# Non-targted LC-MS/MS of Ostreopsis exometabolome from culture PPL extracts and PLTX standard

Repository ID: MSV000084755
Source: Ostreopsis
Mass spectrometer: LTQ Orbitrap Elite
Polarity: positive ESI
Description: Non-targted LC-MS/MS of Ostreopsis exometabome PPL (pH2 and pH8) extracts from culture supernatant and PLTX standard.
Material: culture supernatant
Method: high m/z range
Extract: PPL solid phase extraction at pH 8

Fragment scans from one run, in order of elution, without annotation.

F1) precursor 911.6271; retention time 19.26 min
- [911.6263,999]

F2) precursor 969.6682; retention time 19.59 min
- [969.6689,999]

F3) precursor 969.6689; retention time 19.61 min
- [969.6683,999]

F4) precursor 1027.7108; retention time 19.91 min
- [1027.7102,999]
- [206.4719,15]

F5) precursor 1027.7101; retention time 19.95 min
- [1027.7096,999]

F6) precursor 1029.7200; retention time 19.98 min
- [1029.7156,999]
- [1027.7096,503]

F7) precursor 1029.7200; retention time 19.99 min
- [1029.7158,999]
- [1027.7102,699]

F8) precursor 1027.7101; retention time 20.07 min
- [1027.7095,999]
- [744.0181,6]
- [422.0356,6]
- [647.2376,6]
- [532.7655,6]
- [67.9738,5]
- [261.8943,5]
- [80.1110,5]
- [452.6826,5]
- [142.8598,5]

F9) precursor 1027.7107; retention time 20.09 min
- [1027.7101,999]
- [394.7715,10]
- [192.7921,8]
- [105.9923,7]
- [210.8576,7]
- [349.0113,7]
- [200.0484,7]
- [270.7831,7]
- [80.9401,6]
- [452.9780,6]

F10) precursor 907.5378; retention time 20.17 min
- [907.5378,999]
- [343.1000,456]
- [487.1790,437]
- [615.4224,217]
- [889.5311,202]
- [299.0741,184]
- [297.0940,177]
- [505.1892,175]
- [443.3463,150]
- [469.1638,148]

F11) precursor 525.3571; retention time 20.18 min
- [233.1532,999]
- [237.0906,417]
- [283.0958,238]
- [469.2575,212]
- [395.1800,186]
- [451.2378,146]
- [339.1235,141]
- [395.2256,124]
- [453.2819,123]
- [217.1221,105]

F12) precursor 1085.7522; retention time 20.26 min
- [1085.7517,999]
- [115.0991,21]
- [396.8537,14]
- [1030.7300,14]
- [602.1893,14]
- [837.3124,14]
- [270.0066,14]
- [122.0068,13]
- [102.8604,13]
- [366.2917,13]

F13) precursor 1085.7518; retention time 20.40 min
- [1085.7512,999]
- [695.5760,9]
- [397.4582,9]
- [375.8770,8]
- [478.0559,8]
- [620.9061,8]
- [908.3315,7]
- [545.2899,7]
- [90.8760,7]
- [768.3477,7]

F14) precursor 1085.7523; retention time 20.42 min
- [1085.7516,999]
- [477.1574,12]
- [1045.9745,12]
- [530.1946,11]
- [858.2994,11]
- [670.7479,11]
- [116.0126,11]
- [359.0452,11]
- [1068.9911,11]
- [289.9337,11]

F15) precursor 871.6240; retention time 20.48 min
- [220.0812,999]
- [176.0914,108]
- [202.0707,104]
- [290.2477,100]
- [158.0809,78]
- [294.2797,58]
- [238.0918,45]
- [94.0649,43]
- [174.0759,42]

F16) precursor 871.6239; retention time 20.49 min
- [220.0815,999]
- [202.0712,109]
- [176.0917,104]
- [290.2472,99]
- [158.0810,71]
- [174.0759,49]
- [294.2801,41]
- [238.0922,41]

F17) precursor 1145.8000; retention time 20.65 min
- [1145.8000,999]
- [1143.8079,140]
- [481.0077,44]
- [387.2165,39]
- [989.2101,37]
- [101.9980,37]

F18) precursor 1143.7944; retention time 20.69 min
- [1143.7930,999]
- [368.8589,17]
- [55.0004,14]
- [787.5515,13]
- [294.7427,13]
- [67.9512,13]
- [91.0072,13]
- [996.5781,13]
- [1046.9851,12]
- [720.7405,12]

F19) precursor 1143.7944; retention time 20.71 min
- [1143.7937,999]
- [544.4974,30]
- [312.2884,25]
- [661.0110,25]
- [629.5569,24]
- [185.9476,24]
- [129.1025,22]
- [205.0328,22]
- [676.0316,22]
- [78.8716,22]

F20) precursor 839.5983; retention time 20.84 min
- [220.0814,999]
- [202.0707,102]
- [176.0916,101]
- [158.0809,87]
- [294.2787,60]
- [174.0759,49]

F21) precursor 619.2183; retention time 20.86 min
- [472.2252,999]
- [532.2098,551]
- [488.2190,371]
- [473.2312,346]
- [498.2032,321]
- [487.2119,292]
- [497.1964,239]
- [471.2176,217]
- [533.2128,205]
- [499.2086,138]

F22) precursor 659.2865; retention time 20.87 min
- [186.2215,999]
- [659.2881,638]
- [187.2251,428]
- [391.1642,103]
- [188.2276,78]
- [517.8917,49]

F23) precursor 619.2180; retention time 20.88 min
- [472.2249,999]
- [532.2095,515]
- [488.2187,314]
- [498.2029,300]
- [473.2312,281]
- [487.2118,244]
- [497.1964,228]
- [471.2174,202]
- [533.2126,173]
- [499.2091,108]

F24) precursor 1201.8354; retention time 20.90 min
- [1201.8361,999]
- [422.1875,53]
- [499.7620,42]
- [732.0706,42]
- [211.0072,40]
- [1130.7104,40]
- [316.7836,40]
- [124.0336,40]
- [234.8724,39]
- [328.6804,39]

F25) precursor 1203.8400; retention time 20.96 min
- [1203.8428,999]
- [1090.6892,71]
- [60.9034,70]
- [544.8563,66]
- [830.5472,65]
- [153.0021,62]
- [403.7773,60]
- [66.9264,60]
- [76.0136,59]
- [96.9846,58]

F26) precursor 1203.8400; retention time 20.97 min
- [1203.8378,999]
- [704.8917,95]
- [393.4597,76]
- [278.7830,76]
- [111.9380,75]
- [373.7013,74]
- [109.0097,74]
- [420.0511,71]
- [191.0638,70]
- [194.8174,70]

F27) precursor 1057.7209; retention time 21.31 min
- [1057.7213,999]
- [246.5979,23]

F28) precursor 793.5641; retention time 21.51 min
- [793.5632,999]

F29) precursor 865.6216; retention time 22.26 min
- [865.6204,999]
- [204.9697,11]
- [481.3442,11]
- [641.8905,11]
- [213.8393,11]
- [118.0886,10]
- [180.0420,10]
- [189.8661,10]
- [750.1531,10]
- [483.8816,10]

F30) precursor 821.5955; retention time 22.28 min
- [821.5942,999]
- [673.7663,10]
- [549.7910,10]
- [641.3368,9]
- [654.7534,9]
- [208.9492,8]
- [456.1677,8]
- [707.1622,8]
- [285.3336,8]
- [84.9654,8]

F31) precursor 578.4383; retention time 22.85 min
- [578.4380,999]
- [336.2137,549]
- [318.2032,242]
- [521.4178,57]
- [98.0218,49]
- [279.1909,23]

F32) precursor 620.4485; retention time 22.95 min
- [380.2397,999]
- [620.4501,739]
- [563.4245,151]
- [154.0104,129]
- [362.2314,76]
- [461.6951,73]
- [506.4148,73]
- [196.0238,54]
- [122.9911,51]
- [216.8045,48]

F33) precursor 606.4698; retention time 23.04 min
- [346.2344,999]
- [606.4697,998]
- [364.2451,423]
- [98.0209,185]
- [347.2365,138]
- [531.4345,127]
- [289.2125,119]
- [549.4427,53]
- [382.2551,48]
- [365.2492,46]

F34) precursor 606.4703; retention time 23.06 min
- [346.2346,999]
- [606.4688,947]
- [364.2455,417]
- [289.2152,130]
- [488.8417,92]
- [98.0213,89]
- [76.0591,89]
- [273.3400,86]
- [186.1342,64]
- [382.2516,64]

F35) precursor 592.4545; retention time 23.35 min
- [592.4535,999]
- [350.2295,632]
- [332.2188,296]
- [351.2330,85]
- [535.4315,61]
- [98.0209,45]
- [140.0318,36]
- [275.1977,36]
- [368.2414,34]
- [333.2228,30]

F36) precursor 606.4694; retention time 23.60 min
- [606.4686,999]
- [364.2477,117]
- [549.4445,88]
- [382.2539,71]
- [292.8993,23]
- [327.6541,21]
- [445.2463,21]
- [383.0016,20]
- [176.8308,20]
- [487.3430,20]

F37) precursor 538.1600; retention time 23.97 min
- [301.0587,999]
- [299.0612,850]
- [167.0551,586]
- [300.0617,386]
- [346.9734,304]
- [91.0570,300]
- [149.0446,177]
- [361.0258,141]
- [169.0516,131]
- [344.9739,106]

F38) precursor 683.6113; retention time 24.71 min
- [186.2211,999]
- [130.1591,100]
- [142.9439,70]
- [513.1130,68]
- [331.1722,66]
- [201.1709,66]
- [292.0343,65]
- [505.5645,65]
- [442.7948,62]
- [424.0339,60]

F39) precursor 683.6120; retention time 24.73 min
- [186.2212,999]
- [130.1590,60]

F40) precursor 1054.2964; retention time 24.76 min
- [299.0610,999]
- [239.0948,725]
- [167.0551,678]
- [359.0269,526]
- [225.0426,514]
- [91.0570,373]
- [300.0621,348]
- [344.9769,259]
- [301.0601,250]
- [285.0105,208]
